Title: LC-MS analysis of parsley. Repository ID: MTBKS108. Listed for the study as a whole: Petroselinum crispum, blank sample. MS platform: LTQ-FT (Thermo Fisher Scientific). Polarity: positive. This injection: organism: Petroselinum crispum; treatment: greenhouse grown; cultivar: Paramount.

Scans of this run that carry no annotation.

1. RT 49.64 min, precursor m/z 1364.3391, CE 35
Top (60-100%): m/z 1320.6880, 1331.5531
High (25-60%): m/z 1287.4309

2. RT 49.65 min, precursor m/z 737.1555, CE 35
Top (60-100%): m/z 271.0527
High (25-60%): m/z 519.0507
Mid (5-25%): m/z 489.1399, 651.1161
Low (0-5%): m/z 433.0643, 475.1785, 719.2259

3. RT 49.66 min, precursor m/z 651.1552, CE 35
Top (60-100%): m/z 271.0692, 272.0486, 273.1346, 521.2123
High (25-60%): m/z 520.3765
Mid (5-25%): m/z 434.1933, 435.1229, 477.1502, 490.5455, 519.1874, 567.0079
Low (0-5%): m/z 338.0358, 405.0034, 475.1280, 565.2529, 617.2458, 635.0342

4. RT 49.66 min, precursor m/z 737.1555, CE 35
Top (60-100%): m/z 271.1766, 272.1540, 520.1819
Mid (5-25%): m/z 434.1592, 490.2695, 519.1417, 651.6039, 652.2663
Low (0-5%): m/z 446.3627, 476.0865, 489.3244, 502.2320, 575.5587, 694.1921, 720.0424

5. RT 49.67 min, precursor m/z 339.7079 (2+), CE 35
Top (60-100%): m/z 321.2213, 324.0215
High (25-60%): m/z 196.1668, 279.2862, 293.1100, 297.3120, 312.0060, 322.4558
Mid (5-25%): m/z 163.9921, 166.1467, 201.2037, 217.1064, 243.1448, 253.3229, 263.9993, 278.3360, 281.0253, 283.4472, 287.6874, 294.3001, 295.2836, 303.2214, 307.2877, 309.2004, 311.1031, 318.5522, 325.1319, 330.6674

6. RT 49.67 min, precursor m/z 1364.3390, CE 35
Top (60-100%): m/z 570.3556, 1157.2944, 1320.2517
High (25-60%): m/z 1287.5526, 1331.5278

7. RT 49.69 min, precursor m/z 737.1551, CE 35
Top (60-100%): m/z 271.0299
High (25-60%): m/z 272.1067, 519.0944, 520.1020
Mid (5-25%): m/z 489.1545, 651.0790, 652.0642
Low (0-5%): m/z 433.1927, 434.0894, 490.1392, 719.1404, 720.2195

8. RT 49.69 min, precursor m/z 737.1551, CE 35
Top (60-100%): m/z 271.1105, 272.1334, 521.1991
High (25-60%): m/z 273.0542, 653.1582
Mid (5-25%): m/z 441.4073, 471.9736, 490.1715, 491.1644, 519.2901, 520.1796, 563.0725, 576.4105, 694.8796, 721.1528
Low (0-5%): m/z 327.1567, 345.3222, 410.3202, 466.3160, 476.1979, 558.4355, 575.5386, 613.5330, 635.1637, 651.1721, 684.9166, 702.6378, 725.4658

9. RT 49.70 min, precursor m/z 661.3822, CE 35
Top (60-100%): m/z 611.8215, 630.0710
High (25-60%): m/z 475.2682, 551.1931, 570.1586
Mid (5-25%): m/z 261.0621, 279.8576, 315.0078, 378.1087, 634.1618, 644.9427, 648.1381

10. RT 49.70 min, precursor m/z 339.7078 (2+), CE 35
Top (60-100%): m/z 295.1977, 296.9853, 321.2937
High (25-60%): m/z 282.8257, 306.8894, 311.1351, 322.4899, 324.2488, 325.2314
Mid (5-25%): m/z 129.9583, 163.0338, 181.3608, 188.9597, 196.2284, 203.2080, 227.2067, 253.9336, 265.2423, 266.2418, 275.3416, 277.1011, 279.5200, 282.0270, 290.6339, 291.2696, 298.2528, 312.1162, 330.0533

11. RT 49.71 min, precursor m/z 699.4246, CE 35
Top (60-100%): m/z 664.1253
Mid (5-25%): m/z 235.2712, 237.0602, 280.8905, 368.3602, 663.4286, 667.1717
Low (0-5%): m/z 236.0975, 238.2557, 280.0214, 319.1436, 322.9498, 325.0121, 367.4304, 370.1815, 413.9594, 456.1715, 458.2022, 498.8314, 523.4788, 543.3957, 545.1619, 546.0112, 567.3438, 621.7409, 662.2905, 681.2598, 682.2306

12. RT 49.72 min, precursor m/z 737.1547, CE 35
Top (60-100%): m/z 271.0701, 272.0946
High (25-60%): m/z 272.9966, 520.1824, 521.2126
Mid (5-25%): m/z 434.0614, 519.1157, 652.0895, 653.1689, 721.0746
Low (0-5%): m/z 433.0569, 435.0568, 476.2389, 477.2123, 489.1149, 490.2629, 491.2504, 651.0468, 695.3340, 720.1423

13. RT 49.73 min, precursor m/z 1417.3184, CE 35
Top (60-100%): m/z 1237.4163

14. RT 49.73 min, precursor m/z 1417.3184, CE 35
Top (60-100%): m/z 1106.4878, 1373.9602
High (25-60%): m/z 471.2936, 678.3536, 1153.0601, 1241.9767, 1288.2285
Mid (5-25%): m/z 539.9821

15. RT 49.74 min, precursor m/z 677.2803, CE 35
Top (60-100%): m/z 645.1495
High (25-60%): m/z 377.1334, 627.3560
Mid (5-25%): m/z 291.0910, 485.1799, 488.4391, 539.5626, 649.4246, 659.6215

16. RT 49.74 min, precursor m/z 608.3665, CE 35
Top (60-100%): m/z 272.0625, 591.3964
High (25-60%): m/z 271.1899, 538.2504, 547.9767, 580.5042, 590.2565
Mid (5-25%): m/z 265.9995, 342.3036, 360.3062, 434.3806, 473.1476, 476.1428, 509.5898, 521.2786, 564.3170, 572.3696

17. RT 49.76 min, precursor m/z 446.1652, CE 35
Top (60-100%): m/z 181.1011
High (25-60%): m/z 205.1292, 247.0635, 289.0785, 393.0282
Mid (5-25%): m/z 149.0720, 153.1053, 188.9835, 266.0501, 271.1499, 375.1114, 428.8994
Low (0-5%): m/z 144.8772, 173.0771, 223.0951, 248.0201, 248.9395, 410.9852

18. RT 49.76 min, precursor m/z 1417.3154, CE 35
Top (60-100%): m/z 1034.8340

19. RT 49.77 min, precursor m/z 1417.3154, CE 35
Top (60-100%): m/z 917.4432, 1242.2578
High (25-60%): m/z 1267.0243

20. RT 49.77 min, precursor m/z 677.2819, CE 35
Top (60-100%): m/z 615.3355, 659.2376
High (25-60%): m/z 617.3622, 640.8582, 645.2831
Mid (5-25%): m/z 410.2336, 602.7320, 631.1374, 642.1666

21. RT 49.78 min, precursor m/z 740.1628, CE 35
Top (60-100%): m/z 271.0841, 272.0691
High (25-60%): m/z 273.0671, 520.1158, 521.1024, 522.1738
Mid (5-25%): m/z 274.1575, 434.0419, 519.1146, 652.3704, 653.2325, 654.1873, 696.1791, 722.1078
Low (0-5%): m/z 433.1142, 436.1364, 476.2762, 477.3848, 478.1066, 489.3484, 490.2803, 491.2337, 492.1343, 721.0854

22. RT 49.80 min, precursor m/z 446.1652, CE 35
Top (60-100%): m/z 180.9999
High (25-60%): m/z 204.9829, 247.1328, 392.9677
Mid (5-25%): m/z 148.9694, 153.0494, 265.9794, 289.1275, 375.0505, 428.4957, 429.1769
Low (0-5%): m/z 144.9487, 173.0371, 188.9832, 222.9970, 248.1458, 271.0270

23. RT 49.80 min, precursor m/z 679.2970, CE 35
Top (60-100%): m/z 522.2814
High (25-60%): m/z 369.2676, 446.3518, 490.4716, 587.1594, 629.5148, 647.3411, 661.4048
Mid (5-25%): m/z 228.9397, 297.2533, 315.3694, 464.2791, 466.5370, 533.6383, 588.3618, 603.3289, 664.2266

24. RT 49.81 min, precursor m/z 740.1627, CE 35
Top (60-100%): m/z 271.0449, 272.0629, 521.1735
High (25-60%): m/z 273.1027, 520.1765, 522.2045
Mid (5-25%): m/z 274.1448, 491.1293, 519.0739, 652.3002, 653.0817, 654.1162, 721.1304, 722.1984
Low (0-5%): m/z 433.2095, 434.2324, 435.1788, 436.1464, 476.4175, 477.2281, 489.1826, 490.3419, 492.1368, 695.0860, 696.2413

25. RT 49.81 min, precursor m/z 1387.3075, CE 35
Top (60-100%): m/z 717.7465
High (25-60%): m/z 1369.5774

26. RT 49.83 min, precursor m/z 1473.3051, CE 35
Top (60-100%): m/z 1164.3762, 1254.0984

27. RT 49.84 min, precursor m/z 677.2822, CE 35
Top (60-100%): m/z 522.3331, 647.3210
Mid (5-25%): m/z 283.2487, 316.3073, 324.8629, 337.3654, 375.3575, 455.3251, 464.4996, 490.2104, 494.3796, 508.2929, 514.5118, 526.1096, 533.5889, 544.3137, 547.1960, 552.7296, 560.3252, 598.0137, 603.0072, 629.1267, 642.7075, 650.9781, 661.1346

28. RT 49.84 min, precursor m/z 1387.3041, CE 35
Top (60-100%): m/z 1342.1932
High (25-60%): m/z 1062.4299

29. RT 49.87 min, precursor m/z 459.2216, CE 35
Top (60-100%): m/z 211.1208
High (25-60%): m/z 192.9698
Mid (5-25%): m/z 135.0940, 175.0727, 423.0322, 440.9732
Low (0-5%): m/z 133.1091, 230.9686, 248.9327, 415.1229

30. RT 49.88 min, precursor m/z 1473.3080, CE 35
Top (60-100%): m/z 791.1970, 989.5770, 1200.9552
High (25-60%): m/z 1429.0336

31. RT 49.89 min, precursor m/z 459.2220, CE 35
Top (60-100%): m/z 211.1198
High (25-60%): m/z 193.0312
Mid (5-25%): m/z 134.9846, 175.0461, 423.0243, 440.9584
Low (0-5%): m/z 133.0772, 230.8198, 440.1823

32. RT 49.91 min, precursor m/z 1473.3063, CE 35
Top (60-100%): m/z 605.4720, 1237.3530

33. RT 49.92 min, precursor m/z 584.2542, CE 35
Top (60-100%): m/z 407.0272
High (25-60%): m/z 388.9831, 406.2684, 424.8813
Mid (5-25%): m/z 230.8613, 267.2486, 303.0836, 373.0562, 403.9271, 449.2643, 466.6663, 511.1096, 533.9152, 538.2137, 555.2964, 556.5023, 566.5181, 567.1840
Low (0-5%): m/z 260.8832, 302.1878, 340.8683, 420.0140, 438.2115, 512.5530, 523.5267, 540.1815, 548.3281, 570.2946

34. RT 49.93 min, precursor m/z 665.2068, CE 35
Top (60-100%): m/z 271.0902, 272.1667, 434.0955
High (25-60%): m/z 433.0347
Mid (5-25%): m/z 503.1671, 504.2955, 520.1768, 528.3043, 648.3829
Low (0-5%): m/z 295.8926, 414.8751, 420.1321, 485.5626, 544.5966, 604.6196, 616.4044, 630.5361, 650.5427

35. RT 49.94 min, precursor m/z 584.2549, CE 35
Top (60-100%): m/z 388.9136, 406.8814
High (25-60%): m/z 230.8156, 248.8171, 424.8962, 566.2038
Mid (5-25%): m/z 261.0382, 265.0680, 268.8944, 302.7646, 335.2448, 338.9717, 403.9467, 405.9333, 423.8151, 511.9807, 520.9380, 523.4272, 531.0311, 538.3011, 540.1407, 540.8176, 548.1352, 556.2208, 557.0662
Low (0-5%): m/z 238.8362, 415.1982, 526.3473

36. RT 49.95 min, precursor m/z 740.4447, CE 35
Top (60-100%): m/z 271.0785, 272.0601, 522.1687, 705.2128
High (25-60%): m/z 273.0519, 274.0856, 520.1498, 521.1072, 654.1353
Mid (5-25%): m/z 235.0766, 279.0457, 322.9573, 366.9670, 411.0127, 492.1588, 519.1035, 586.8829, 653.3571, 704.5308, 722.1129
Low (0-5%): m/z 432.8998, 434.0318, 436.2043, 478.0664, 499.0170, 542.9646, 652.1412, 696.1404

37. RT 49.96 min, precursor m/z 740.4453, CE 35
Top (60-100%): m/z 271.1105, 272.0938, 522.1847, 705.1575
High (25-60%): m/z 273.0468, 274.1169, 520.1099, 521.0801, 654.1430
Mid (5-25%): m/z 235.0626, 279.1308, 323.0148, 367.1224, 411.2474, 434.0098, 454.9335, 492.2570, 519.1113, 542.8873, 587.0134, 653.2770, 696.1951, 704.3372, 722.1895
Low (0-5%): m/z 436.0804, 490.2234, 491.1618, 663.0057

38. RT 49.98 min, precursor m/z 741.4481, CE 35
Top (60-100%): m/z 705.1401, 706.0963
High (25-60%): m/z 234.9420
Mid (5-25%): m/z 271.0569, 272.0596, 273.1185, 274.2191, 278.8456, 322.9618, 366.9838, 410.9953, 455.1610, 498.9913, 521.1564, 522.1569, 523.2123, 586.9156, 704.5359
Low (0-5%): m/z 236.0246, 275.0333, 280.0301, 324.0365, 520.2094, 542.9340, 588.0664, 655.2272, 663.2701, 723.1288

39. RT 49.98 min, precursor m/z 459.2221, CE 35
Top (60-100%): m/z 211.0294, 212.0845, 442.2633
High (25-60%): m/z 176.0638, 193.0086, 194.1606, 292.9744, 313.2288, 424.0699
Mid (5-25%): m/z 135.0920, 136.0952, 147.0051, 173.1218, 175.0606, 188.9526, 227.2270, 230.8544, 253.1436, 258.7517, 263.1042, 281.0723, 310.6612, 312.2486, 328.1153, 416.1882, 425.0352, 441.5388, 443.3114

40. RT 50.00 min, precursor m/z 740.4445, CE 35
Top (60-100%): m/z 706.0483
High (25-60%): m/z 705.0237
Mid (5-25%): m/z 235.0516, 236.0594, 271.0723, 272.1054, 273.1580, 278.9146, 279.9027, 322.8171, 324.1028, 367.0083, 368.1169, 411.0467, 455.1607, 498.9793, 521.0782, 522.1362, 523.1949, 586.9561
Low (0-5%): m/z 274.1582, 412.1137, 454.5457, 500.0422, 543.2240, 587.9304, 655.1122, 663.9245

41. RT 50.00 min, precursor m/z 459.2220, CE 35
Top (60-100%): m/z 189.0338, 211.1657, 212.2048, 313.1024, 441.9756
High (25-60%): m/z 176.1611, 193.1566, 194.1703, 253.1553, 293.0285, 423.9100
Mid (5-25%): m/z 132.9402, 135.0745, 136.1433, 144.9700, 147.0417, 150.0794, 173.0009, 175.0736, 263.2140, 280.9275, 291.3142, 297.2779, 311.0039, 331.0967, 372.4194, 428.3434, 443.0033

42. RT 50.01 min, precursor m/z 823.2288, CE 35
Top (60-100%): m/z 271.1048, 519.1531
Mid (5-25%): m/z 433.1089, 575.2180
Low (0-5%): m/z 475.0646, 804.9403

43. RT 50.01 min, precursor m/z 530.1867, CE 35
Top (60-100%): m/z 512.2120
High (25-60%): m/z 513.2303
Mid (5-25%): m/z 183.8133, 208.8244, 257.2699, 265.9777, 271.2583, 281.2161, 333.0769, 339.3381, 340.3156, 363.3749, 368.2686, 374.9736, 397.4001, 398.3550, 427.2485, 435.9689, 456.3788, 467.5347, 469.4902, 484.5371, 495.2965, 498.3379, 511.4733, 514.2021
Low (0-5%): m/z 192.8963, 286.3550

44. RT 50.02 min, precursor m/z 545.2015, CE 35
Top (60-100%): m/z 323.1108
High (25-60%): m/z 291.1849
Mid (5-25%): m/z 527.2618
Low (0-5%): m/z 161.0457, 259.2083, 383.3351, 413.2958, 485.1047, 526.6587

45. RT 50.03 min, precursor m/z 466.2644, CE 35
Top (60-100%): m/z 294.9344, 448.2121
High (25-60%): m/z 218.0625, 317.2096, 422.0148, 449.3555
Mid (5-25%): m/z 167.9585, 186.1503, 246.0290, 253.8358, 259.2777, 272.1006, 286.8750, 290.1173, 298.0489, 299.2901, 303.1009, 316.2107, 319.2872, 324.9268, 335.2896, 340.2375, 346.1958, 391.1333, 397.4084, 408.1840, 452.4456, 456.9016

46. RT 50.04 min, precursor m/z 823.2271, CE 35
Top (60-100%): m/z 270.9958, 519.0671
Mid (5-25%): m/z 433.1605, 575.2150
Low (0-5%): m/z 475.1624, 557.1708

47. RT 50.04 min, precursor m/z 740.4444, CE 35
Top (60-100%): m/z 707.1636
High (25-60%): m/z 706.1618
Mid (5-25%): m/z 234.9989, 236.0466, 237.0021, 278.8893, 280.0120, 322.9204, 323.9059, 366.9019, 368.0209, 369.0983, 705.3912
Low (0-5%): m/z 273.0867, 281.0378, 324.9279, 412.0711, 413.2219, 455.0652, 456.0166, 456.9651, 500.3358, 523.6494, 542.9501, 586.6417, 588.2054, 589.1657, 664.6219

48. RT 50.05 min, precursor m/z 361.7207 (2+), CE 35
Top (60-100%): m/z 236.5097, 343.1150
High (25-60%): m/z 147.1534, 214.6362, 252.7561, 258.6555, 333.6157, 344.1994
Mid (5-25%): m/z 178.2008, 205.1387, 226.9004, 229.1306, 233.1697, 234.8790, 255.1781, 273.1917, 278.7564, 293.2039, 301.1685, 303.1303, 310.2845, 315.4245, 319.0721, 337.6941, 351.8641, 402.4395, 519.3074, 576.1112

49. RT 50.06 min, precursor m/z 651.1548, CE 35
Top (60-100%): m/z 271.0717, 519.1909
Mid (5-25%): m/z 565.0388
Low (0-5%): m/z 403.1921, 433.1494, 475.1646

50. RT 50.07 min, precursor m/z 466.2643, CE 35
Top (60-100%): m/z 295.0566
High (25-60%): m/z 317.2311, 448.2948
Mid (5-25%): m/z 218.2052, 219.2199, 240.8592, 267.2181, 286.9072, 290.1161, 294.3598, 299.3390, 302.3650, 304.0677, 312.7329, 319.3025, 329.9901, 364.1789, 406.3696, 421.3728, 437.4503, 447.5480, 449.4369, 457.0410
Low (0-5%): m/z 275.9157, 335.1877, 387.3427, 424.2595, 452.4619

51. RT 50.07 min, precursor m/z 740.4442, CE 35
Top (60-100%): m/z 707.1445
High (25-60%): m/z 706.3160
Mid (5-25%): m/z 235.0525, 236.0288, 237.0691, 278.8262, 279.9875, 280.9735, 322.9146, 324.1108, 325.1180, 367.0828, 368.0480, 410.8923, 705.1147
Low (0-5%): m/z 369.0052, 412.1203, 413.1174, 455.1772, 456.1286, 456.9909, 500.0479, 500.9742, 587.0015, 588.1501, 620.8455, 664.9477, 724.2313
